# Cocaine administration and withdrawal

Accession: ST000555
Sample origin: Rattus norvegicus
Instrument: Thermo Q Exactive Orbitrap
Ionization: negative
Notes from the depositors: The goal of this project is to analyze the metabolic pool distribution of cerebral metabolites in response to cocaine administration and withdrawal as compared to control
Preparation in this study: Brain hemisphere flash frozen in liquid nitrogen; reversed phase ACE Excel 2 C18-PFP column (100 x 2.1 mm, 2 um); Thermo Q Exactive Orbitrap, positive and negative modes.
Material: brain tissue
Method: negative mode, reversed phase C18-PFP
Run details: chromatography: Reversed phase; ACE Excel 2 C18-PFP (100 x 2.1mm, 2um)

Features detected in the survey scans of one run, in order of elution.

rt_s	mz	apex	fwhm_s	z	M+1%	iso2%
327	293.3	1.7e5	2	-	-	-
327	294.3	5.9e4	2	-	-	-
327	902.3	5.8e4	2	-	-	-
327	447.4	4.4e4	2	1	37	-
327	267.4	4.2e5	2	1	21	-
327	314.1	5.2e4	2	-	-	-
328	326.4	3.6e5	2	-	-	-
328	498.3	2.7e5	2	1	29	-
328	586.7	1.7e5	3	-	-	-
328	548.8	1.1e5	2	-	-	-
328	340.6	4.7e4	4	-	-	-
328	281.3	1.1e8	2	1	19	2
328	562.9	2.0e7	2	1	29	6
328	561.8	2.0e6	3	-	-	-
328	326.9	7.9e5	2	1	30	-
328	585.5	1.4e5	2	-	-	-
328	727.0	1.2e5	2	1	46	-
328	930.4	8.0e4	3	-	-	-
328	802.0	7.7e4	3	-	-	-
328	859.6	7.5e4	3	-	-	-
328	929.0	7.0e4	2	-	-	-
328	633.7	6.4e4	2	-	-	-
328	395.3	6.0e4	3	-	-	-
328	937.3	5.7e4	3	-	-	-
328	343.3	5.6e4	2	-	-	-
328	858.4	5.5e4	2	-	-	-
328	628.4	4.6e4	2	-	-	-
328	609.6	4.5e4	2	-	-	-
328	439.4	4.3e4	3	-	-	-
328	718.5	4.0e4	3	1	47	-
329	640.4	3.1e5	2	-	-	-
329	613.1	2.7e5	2	1	34	-
329	641.3	2.2e5	3	1	17	-
329	365.0	1.0e5	3	-	-	-
329	379.0	8.8e4	3	-	-	-
329	727.4	7.6e4	2	1	48	-
329	551.0	3.7e5	2	1	52	-
329	929.5	5.1e4	2	-	-	-
329	393.5	4.5e4	3	-	-	-
329	269.3	6.2e6	3	1	18	2
329	331.3	3.3e6	2	1	25	5
329	831.5	1.8e5	5	1	60	-
329	877.2	1.5e5	4	-	-	-
329	538.9	5.9e4	3	-	-	-
330	248.2	2.1e5	2	1	16	-
330	833.6	1.1e5	5	1	40	-
330	302.5	8.4e4	2	-	-	-
330	890.3	5.8e4	6	1	47	-
330	895.3	4.8e4	5	1	69	-
331	888.2	1.6e5	8	-	-	-
331	319.3	1.1e5	2	1	25	-
331	886.5	8.2e4	3	-	-	-
331	862.2	4.6e4	2	1	75	-
331	205.2	1.0e6	2	1	16	2
331	450.3	2.5e5	2	1	22	5
331	315.0	5.7e4	3	-	-	-
331	307.3	1.2e6	2	1	18	3
332	760.5	1.0e5	6	1	49	-
332	476.4	7.9e4	2	-	-	-
332	894.9	6.9e4	6	-	-	-
332	357.3	1.4e5	2	1	23	-
332	876.4	1.2e5	7	-	-	-
332	848.5	4.6e4	6	-	-	-
333	887.1	1.8e5	8	-	-	-
333	862.4	6.4e4	2	-	-	-
333	295.3	7.6e5	2	1	21	4
334	500.3	2.2e5	2	1	35	-
334	847.4	7.5e4	8	-	-	-
335	316.7	7.4e5	3	-	-	-
335	476.3	5.5e5	2	1	28	6
335	364.3	2.0e5	2	1	34	-
335	635.4	1.8e5	2	-	-	-
335	837.7	4.2e4	2	-	-	-
335	649.6	4.1e4	3	-	-	-
335	318.6	2.8e7	2	1	19	2
335	317.5	7.0e6	2	-	-	-
335	637.5	1.3e6	2	1	20	5
335	636.6	7.4e5	2	-	-	-
335	363.5	1.4e5	2	-	-	-
336	315.8	8.7e4	2	-	-	-
336	403.3	5.1e4	4	-	-	-
336	659.7	4.1e4	4	-	-	-
336	602.2	3.3e5	2	1	56	-
336	601.5	1.9e5	2	-	-	-
336	616.0	9.7e4	3	1	54	-
337	283.3	3.9e7	2	1	19	2
337	566.9	2.8e6	2	1	34	4
337	328.9	3.5e5	2	1	19	-
337	902.4	6.0e4	3	1	61	-
337	615.1	5.7e4	2	-	-	-
337	381.1	4.6e4	2	-	-	-
337	629.1	7.0e4	2	1	42	30
337	423.5	4.8e4	4	1	38	-
337	930.4	4.4e4	2	1	72	-
338	886.6	8.4e4	4	-	-	-
338	508.5	7.0e4	7	-	-	-
338	835.6	1.5e5	7	-	-	-
338	896.1	4.2e4	2	-	-	-
339	359.4	4.7e4	2	1	34	8
339	309.3	1.1e6	2	1	21	3
339	855.6	7.8e4	4	1	50	-
340	392.8	4.3e4	5	1	26	-
340	478.3	1.8e5	2	1	27	-
340	363.3	7.9e4	2	1	26	-
340	275.3	5.0e4	2	1	23	-
341	297.3	1.8e5	2	1	21	-
341	568.0	8.5e4	2	-	-	-
341	836.6	7.3e4	8	1	41	-
341	452.3	6.4e4	2	1	18	-
341	554.1	5.7e4	2	1	29	9
341	688.6	5.2e4	8	1	45	-
343	796.2	1.6e5	8	1	36	-
343	895.9	5.2e4	3	-	-	-
344	831.6	1.1e5	6	-	-	-
344	889.2	8.9e4	15	-	-	-
344	478.4	9.5e5	2	1	26	5
344	297.4	2.4e5	2	1	22	18
344	561.8	5.5e4	2	1	43	-
345	957.1	5.2e4	4	-	-	-
345	618.0	5.6e4	2	1	48	12
345	695.5	4.8e4	2	1	64	-
346	336.4	1.1e5	4	1	27	5
346	604.1	6.3e4	3	1	27	-
346	860.5	4.8e4	17	-	-	-
347	890.2	6.5e4	9	-	-	-
347	580.1	1.2e5	2	1	27	10
347	594.0	9.8e4	2	1	33	7
347	389.2	5.0e5	2	1	24	5
347	283.2	2.6e5	2	1	22	3
347	301.2	1.7e5	2	1	21	-
347	406.7	6.5e4	2	-	-	-
347	315.2	5.5e4	2	-	-	-
348	375.1	6.4e4	2	1	24	-
350	857.6	7.2e4	5	1	52	-
350	895.0	7.1e4	11	-	-	-
350	277.3	4.1e5	2	1	19	-
350	786.4	2.0e5	7	1	48	-
350	365.2	1.5e5	2	1	25	-
350	394.8	1.4e5	3	1	24	-
350	350.9	1.3e5	3	1	19	-
350	259.3	8.7e4	3	1	28	-
350	314.2	6.1e4	4	-	-	-
350	253.2	4.9e4	2	-	-	-
351	808.5	4.5e4	8	-	-	-
351	832.6	5.9e4	31	-	-	-
352	645.8	1.1e5	14	-	-	-
353	311.4	1.5e6	2	1	21	3
354	357.0	5.9e4	4	-	-	-
354	646.6	3.9e5	38	1	45	15
354	345.3	2.7e5	45	1	34	-
354	283.3	2.0e5	5	1	23	-
354	400.8	7.7e4	3	1	31	-
354	370.3	5.0e4	2	-	-	-
355	253.2	5.0e5	2	1	18	-
355	370.9	2.0e5	2	1	17	7
355	326.9	1.2e5	2	1	22	-
355	891.3	4.1e4	14	-	-	-
356	337.4	4.2e4	3	1	36	-
356	895.3	5.0e4	5	-	-	-
357	415.2	1.2e5	3	1	36	-
357	559.5	9.6e4	16	1	47	26
357	717.6	5.3e4	10	1	51	-
357	480.4	6.0e5	2	1	34	9
357	445.4	1.5e5	12	-	-	-
357	279.3	1.1e5	2	1	23	-
357	872.7	7.5e4	3	-	-	-
357	759.6	6.7e4	11	-	-	-
357	352.9	4.4e4	2	1	22	-
358	849.6	8.3e4	9	-	-	-
358	861.5	8.2e4	8	1	59	-
358	517.5	5.3e4	13	-	-	-
359	420.2	9.0e4	3	-	-	-
359	409.1	8.9e4	2	1	39	-
359	391.2	6.9e5	2	1	27	5
359	303.3	6.3e5	2	1	21	3
359	285.3	4.1e5	2	1	25	3
359	420.8	1.7e5	2	-	-	-
359	377.0	1.7e5	2	1	31	4
359	395.5	1.4e5	6	-	-	-
359	317.2	8.2e4	2	-	-	-
359	299.3	4.9e4	2	1	21	-
359	859.8	4.5e4	4	-	-	-
360	355.4	6.0e4	2	-	-	-
360	850.6	4.2e4	9	-	-	-
361	979.3	9.2e4	3	1	56	-
361	596.0	1.4e5	2	1	33	-
361	582.2	1.1e5	2	1	33	10
362	956.4	4.6e4	11	-	-	-
362	279.3	1.0e6	2	1	18	-
362	396.8	4.8e5	2	1	14	4
362	352.9	4.0e5	2	1	18	4
363	657.6	6.4e4	6	-	-	-
363	807.6	1.6e5	4	1	51	18
363	782.2	4.9e4	3	1	33	-
363	325.3	4.5e4	2	1	28	27
365	887.2	2.3e5	14	-	-	-
365	890.2	5.4e4	14	-	-	-
365	417.2	1.6e5	2	1	32	8
365	329.3	5.2e4	2	-	-	-
365	446.5	5.4e4	4	-	-	-
